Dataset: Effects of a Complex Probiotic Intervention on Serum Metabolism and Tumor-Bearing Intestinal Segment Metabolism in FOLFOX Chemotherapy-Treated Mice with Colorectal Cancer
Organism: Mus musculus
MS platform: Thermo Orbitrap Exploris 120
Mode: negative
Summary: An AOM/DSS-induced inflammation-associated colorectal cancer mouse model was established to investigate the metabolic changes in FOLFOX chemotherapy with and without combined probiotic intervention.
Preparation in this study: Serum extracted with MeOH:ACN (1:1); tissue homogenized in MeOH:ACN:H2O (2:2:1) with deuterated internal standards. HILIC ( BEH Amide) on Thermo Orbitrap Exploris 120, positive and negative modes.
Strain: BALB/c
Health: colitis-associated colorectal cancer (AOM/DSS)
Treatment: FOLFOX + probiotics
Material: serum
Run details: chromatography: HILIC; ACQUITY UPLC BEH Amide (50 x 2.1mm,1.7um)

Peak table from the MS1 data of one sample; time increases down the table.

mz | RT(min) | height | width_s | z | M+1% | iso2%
283.967 | 2.54 | 3.9e4 | 4 | - | - | -
235.953 | 2.54 | 3.5e4 | 8 | - | - | -
220.031 | 2.54 | 3.0e4 | 4 | - | - | -
167.020 | 2.54 | 3.0e4 | 17 | - | - | -
489.972 | 2.54 | 3.0e4 | 4 | - | - | -
206.045 | 2.54 | 2.9e4 | 5 | - | - | -
165.019 | 2.54 | 2.9e4 | 16 | - | - | -
368.944 | 2.54 | 2.8e4 | 4 | - | - | -
157.086 | 2.54 | 2.6e4 | 17 | - | - | -
236.991 | 2.54 | 2.6e4 | 14 | - | - | -
311.000 | 2.54 | 2.5e4 | 20 | - | - | -
236.952 | 2.54 | 2.5e4 | 11 | - | - | -
263.037 | 2.54 | 2.3e4 | 6 | - | - | -
125.035 | 2.54 | 2.3e4 | 23 | - | - | -
207.004 | 2.54 | 2.3e4 | 16 | - | - | -
201.019 | 2.54 | 2.2e4 | 6 | - | - | -
195.905 | 2.54 | 2.1e4 | 8 | - | - | -
128.071 | 2.54 | 1.9e4 | 12 | - | - | -
211.133 | 2.54 | 1.9e4 | 17 | - | - | -
358.168 | 2.55 | 3.3e5 | 4 | 1 | 19 | -
598.306 | 2.55 | 1.8e5 | 2 | - | - | -
97.004 | 2.55 | 5.6e4 | 4 | - | - | -
136.991 | 2.55 | 2.0e4 | 4 | - | - | -
173.026 | 2.56 | 3.2e5 | 4 | - | - | -
172.029 | 2.56 | 9.9e4 | 4 | - | - | -
159.010 | 2.56 | 8.8e4 | 4 | - | - | -
215.082 | 2.56 | 5.6e4 | 4 | - | - | -
282.083 | 2.58 | 6.8e4 | 3 | - | - | -
232.997 | 2.58 | 2.2e4 | 4 | - | - | -
167.931 | 2.58 | 2.1e4 | 18 | - | - | -
325.088 | 2.59 | 9.8e5 | 8 | - | - | -
571.287 | 2.59 | 5.7e5 | 3 | 1 | 30 | -
243.159 | 2.59 | 8.5e4 | 4 | - | - | -
148.970 | 2.59 | 4.9e4 | 20 | - | - | -
279.046 | 2.59 | 2.5e4 | 20 | - | - | -
266.041 | 2.59 | 2.2e4 | 4 | - | - | -
249.048 | 2.60 | 3.1e5 | 3 | - | - | -
246.074 | 2.60 | 2.3e5 | 4 | - | - | -
322.060 | 2.60 | 1.8e5 | 3 | - | - | -
299.081 | 2.60 | 1.1e5 | 3 | - | - | -
262.047 | 2.60 | 7.4e4 | 3 | - | - | -
330.031 | 2.60 | 5.2e4 | 5 | - | - | -
425.123 | 2.60 | 5.2e4 | 9 | - | - | -
217.052 | 2.60 | 4.9e4 | 5 | - | - | -
87.045 | 2.60 | 4.7e4 | 6 | - | - | -
351.131 | 2.60 | 4.4e4 | 3 | - | - | -
265.022 | 2.60 | 4.4e4 | 3 | - | - | -
254.062 | 2.60 | 4.0e4 | 30 | - | - | -
165.068 | 2.60 | 3.0e4 | 4 | - | - | -
340.032 | 2.60 | 2.8e4 | 3 | - | - | -
402.088 | 2.60 | 2.7e4 | 4 | - | - | -
231.978 | 2.60 | 2.3e4 | 17 | - | - | -
160.061 | 2.61 | 1.3e6 | 3 | 1 | 8 | -
125.900 | 2.61 | 1.1e5 | 48 | - | - | -
204.012 | 2.61 | 9.3e4 | 3 | - | - | -
327.191 | 2.61 | 8.8e4 | 3 | - | - | -
356.154 | 2.61 | 6.7e4 | 3 | - | - | -
216.087 | 2.61 | 6.6e4 | 5 | - | - | -
134.047 | 2.61 | 3.8e4 | 19 | - | - | -
309.057 | 2.61 | 3.5e4 | 12 | - | - | -
173.104 | 2.61 | 2.6e4 | 18 | - | - | -
339.067 | 2.61 | 2.2e4 | 6 | - | - | -
152.995 | 2.62 | 1.8e6 | 2 | 1 | 6 | -
119.034 | 2.62 | 1.5e6 | 3 | 1 | 5 | -
283.077 | 2.62 | 1.5e6 | 5 | 1 | 7 | 15
307.083 | 2.62 | 7.1e5 | 5 | 1 | 10 | -
228.083 | 2.62 | 5.3e5 | 3 | - | - | -
369.177 | 2.62 | 3.3e5 | 3 | - | - | -
366.202 | 2.62 | 3.3e5 | 3 | - | - | -
214.108 | 2.62 | 2.6e5 | 6 | - | - | -
159.040 | 2.62 | 2.6e5 | 6 | - | - | -
385.160 | 2.62 | 2.5e5 | 3 | - | - | -
256.058 | 2.62 | 2.3e5 | 4 | 1 | 14 | 38
102.038 | 2.62 | 2.3e5 | 12 | - | - | -
288.059 | 2.62 | 2.0e5 | 3 | - | - | -
293.207 | 2.62 | 1.9e5 | 3 | - | - | -
330.166 | 2.62 | 1.8e5 | 3 | - | - | -
340.124 | 2.62 | 1.5e5 | 3 | - | - | -
175.097 | 2.62 | 9.0e4 | 3 | - | - | -
241.038 | 2.62 | 8.4e4 | 4 | - | - | -
304.033 | 2.62 | 6.3e4 | 4 | - | - | -
252.061 | 2.62 | 6.2e4 | 7 | - | - | -
408.131 | 2.62 | 6.2e4 | 3 | - | - | -
361.071 | 2.62 | 6.0e4 | 3 | - | - | -
113.035 | 2.62 | 4.2e4 | 11 | - | - | -
323.040 | 2.62 | 4.2e4 | 3 | - | - | -
427.171 | 2.62 | 3.7e4 | 4 | - | - | -
116.972 | 2.62 | 2.9e4 | 25 | - | - | -
126.056 | 2.62 | 2.7e4 | 12 | - | - | -
412.182 | 2.62 | 2.6e4 | 10 | - | - | -
103.035 | 2.63 | 1.5e6 | 9 | - | - | -
98.024 | 2.63 | 1.5e6 | 11 | 1 | 4 | -
366.108 | 2.63 | 1.4e6 | 5 | - | - | -
344.134 | 2.63 | 1.3e6 | 5 | 1 | 16 | 3
288.075 | 2.63 | 2.6e5 | 5 | 1 | 16 | -
333.058 | 2.63 | 2.5e5 | 3 | - | - | -
212.090 | 2.63 | 2.5e5 | 4 | - | - | -
383.145 | 2.63 | 2.2e5 | 3 | 1 | 27 | -
310.150 | 2.63 | 2.1e5 | 4 | - | - | -
319.090 | 2.63 | 2.0e5 | 3 | - | - | -
